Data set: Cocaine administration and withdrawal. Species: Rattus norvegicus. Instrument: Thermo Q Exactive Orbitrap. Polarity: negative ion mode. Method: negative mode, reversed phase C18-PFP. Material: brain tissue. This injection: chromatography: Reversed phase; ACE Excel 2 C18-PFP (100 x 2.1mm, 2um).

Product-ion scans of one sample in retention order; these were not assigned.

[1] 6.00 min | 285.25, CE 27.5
82.99 4, 109.04 4, 122.94 6, 135.06 5, 137.10 3, 149.13 3, 159.13 9, 161.19 8, 163.13 3, 173.23 6, 174.08 89, 175.09 7, 189.08 16, 201.16 18, 239.31 3, 243.31 3, 255.14 5, 257.28 4, 265.15 12, 267.15 100, 268.26 19, 282.84 3

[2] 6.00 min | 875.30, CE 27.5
726.56 100, 727.57 46, 728.63 6, 739.70 1, 741.74 85, 742.70 45, 743.71 20, 752.68 13, 753.60 8, 754.64 1, 796.55 1, 797.91 2, 798.65 2, 811.75 7, 812.70 3, 823.66 1

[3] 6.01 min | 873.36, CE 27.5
726.65 16, 741.69 100, 742.60 1, 752.61 2, 797.86 1, 801.54 1, 811.62 2, 812.74 2, 813.63 1, 826.47 1

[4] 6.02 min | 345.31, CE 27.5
313.26 100, 314.29 17, 331.24 4

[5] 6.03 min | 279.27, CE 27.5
82.93 1, 122.94 1, 205.29 1, 234.23 3, 243.16 3, 259.21 6, 260.24 3, 261.22 100, 262.27 14, 279.30 2

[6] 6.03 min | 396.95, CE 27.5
242.03 7, 243.99 4, 278.83 9, 279.44 11, 287.17 11, 288.19 4, 305.03 6, 311.04 8, 323.42 8, 332.43 7, 339.08 24, 340.21 7, 351.31 24, 352.30 12, 353.32 6, 354.53 5, 355.38 7, 366.27 16, 368.45 20, 369.18 100, 369.94 19, 379.40 11

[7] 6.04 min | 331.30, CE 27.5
313.31 100, 314.32 19, 331.33 4

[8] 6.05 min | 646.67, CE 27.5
237.33 5, 253.25 4, 261.33 4, 263.29 20, 347.45 12, 364.41 33, 365.40 58, 366.49 16, 367.47 9, 390.42 100, 391.50 28, 392.44 15, 406.40 23, 598.63 16, 599.63 7, 614.69 33, 615.82 18, 616.67 83, 617.72 35, 627.51 71, 628.61 43, 629.63 16

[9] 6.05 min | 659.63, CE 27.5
263.40 10, 311.53 7, 361.38 8, 364.32 8, 365.32 47, 378.36 22, 379.54 17, 390.44 21, 393.52 6, 404.41 41, 418.18 5, 420.44 8, 598.49 13, 599.65 6, 612.80 16, 616.30 14, 627.61 100, 628.65 70, 629.77 5, 630.76 61, 641.57 41, 642.59 22

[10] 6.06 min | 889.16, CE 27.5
311.25 3, 581.66 1, 609.44 1, 708.46 2, 726.58 100, 727.65 31, 740.63 20, 741.67 13, 752.69 10, 753.66 4, 766.67 10, 767.57 26, 768.50 6, 810.32 2, 811.57 6, 812.55 1, 825.69 6, 826.61 14, 827.61 5, 828.60 5, 838.50 1

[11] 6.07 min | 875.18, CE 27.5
726.58 100, 727.63 42, 728.57 2, 739.46 1, 741.75 91, 742.72 52, 743.65 22, 752.66 13, 753.59 9, 754.47 1, 797.54 1, 798.54 2, 811.77 5, 812.81 3, 813.70 1, 827.41 1

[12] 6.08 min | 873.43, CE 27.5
726.61 22, 741.73 100, 742.66 4, 752.50 3, 811.66 4, 812.57 4, 813.54 2, 826.52 2

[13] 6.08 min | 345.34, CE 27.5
313.29 100, 314.25 18, 327.33 1, 331.22 5, 332.36 1

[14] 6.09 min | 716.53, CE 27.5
255.19 34, 256.32 3, 281.30 100, 282.33 12, 434.33 1, 452.33 16, 453.47 2, 478.32 2, 627.67 19, 659.61 1, 701.63 1

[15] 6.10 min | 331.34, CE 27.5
313.24 100, 314.23 16, 331.22 3

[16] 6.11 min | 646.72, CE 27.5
237.15 7, 263.12 21, 347.31 11, 364.40 32, 365.36 59, 366.41 14, 367.35 9, 390.45 100, 391.39 27, 392.39 15, 393.36 5, 406.41 19, 407.48 5, 598.60 16, 599.78 6, 614.61 35, 615.56 17, 616.63 81, 617.69 33, 627.65 74, 628.65 36, 629.55 19

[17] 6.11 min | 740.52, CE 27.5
279.26 98, 280.31 15, 281.24 100, 282.31 11, 459.53 1, 460.42 2, 476.22 12, 477.51 4, 478.35 11, 479.31 1, 487.33 2, 609.57 1, 649.61 1, 711.73 1, 723.60 2, 724.81 2

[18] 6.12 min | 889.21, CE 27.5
311.34 6, 564.56 2, 580.99 2, 609.42 4, 708.48 5, 726.62 100, 727.65 43, 740.71 33, 741.69 18, 752.64 10, 753.74 6, 766.71 11, 767.64 44, 768.61 11, 810.50 4, 811.61 9, 825.52 5, 826.56 25, 827.62 11, 828.67 7, 857.01 3, 870.10 2

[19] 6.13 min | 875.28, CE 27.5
726.63 85, 727.62 32, 728.70 4, 739.62 2, 741.66 100, 742.77 52, 743.71 21, 752.61 8, 753.71 9, 754.58 1, 797.60 1, 798.76 2, 802.67 1, 811.61 4, 812.74 3, 813.67 1, 823.77 1, 825.38 1

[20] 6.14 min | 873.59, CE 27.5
405.27 2, 567.31 4, 568.52 1, 726.65 30, 741.68 100, 742.71 19, 752.62 4, 801.52 1, 811.86 4, 812.76 2, 813.81 2, 826.48 2, 836.68 1

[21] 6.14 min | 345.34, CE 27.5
313.29 100, 314.27 25, 327.32 1, 331.28 5, 332.33 2

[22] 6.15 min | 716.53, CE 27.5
255.18 32, 256.17 3, 281.22 100, 282.31 10, 434.08 1, 452.22 14, 453.39 1, 478.35 2, 627.64 8

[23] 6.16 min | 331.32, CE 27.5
313.40 100, 314.31 16, 331.32 3

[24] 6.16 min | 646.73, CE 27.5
237.22 5, 263.16 19, 347.40 11, 364.38 30, 365.41 53, 366.37 15, 367.36 9, 390.44 100, 391.40 21, 392.33 14, 393.45 4, 406.52 13, 408.49 4, 598.74 15, 599.74 6, 614.54 31, 615.60 11, 616.69 86, 617.65 36, 627.65 67, 628.63 38, 629.65 15

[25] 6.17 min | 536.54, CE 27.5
181.22 4, 207.17 15, 282.31 4, 283.32 6, 293.34 18, 294.38 4, 308.35 10, 309.38 3, 310.33 39, 311.39 64, 312.31 8, 336.32 97, 337.30 20, 352.28 18, 353.38 4, 488.60 14, 489.56 5, 504.47 38, 505.50 12, 506.56 100, 507.53 31, 518.46 5

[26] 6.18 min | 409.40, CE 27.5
335.22 100, 336.25 24, 349.36 5, 350.40 1, 352.27 4, 353.23 2, 365.11 1, 391.27 11, 392.29 4, 394.40 2

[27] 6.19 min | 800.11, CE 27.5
279.20 11, 281.26 15, 338.33 14, 474.39 16, 475.37 15, 501.31 18, 534.49 14, 535.45 13, 536.08 14, 546.72 10, 562.31 35, 636.30 42, 708.67 10, 716.70 13, 731.72 17, 737.67 19, 738.49 100, 740.54 95, 741.56 22, 742.60 24, 756.41 23, 767.53 12

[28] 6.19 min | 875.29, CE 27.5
726.65 77, 727.62 38, 728.72 13, 739.54 1, 741.62 100, 742.68 58, 743.80 27, 752.62 12, 753.73 6, 754.56 3, 797.55 1, 798.77 1, 811.55 5, 812.88 3, 813.93 3, 827.62 1

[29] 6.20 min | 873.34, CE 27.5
726.63 13, 741.71 100, 742.74 1, 752.70 1, 811.67 3, 812.61 2, 813.54 1, 826.69 1

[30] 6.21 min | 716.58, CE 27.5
255.27 35, 256.25 3, 281.23 100, 282.25 11, 434.17 2, 452.26 18, 453.33 2, 478.33 2, 627.66 8
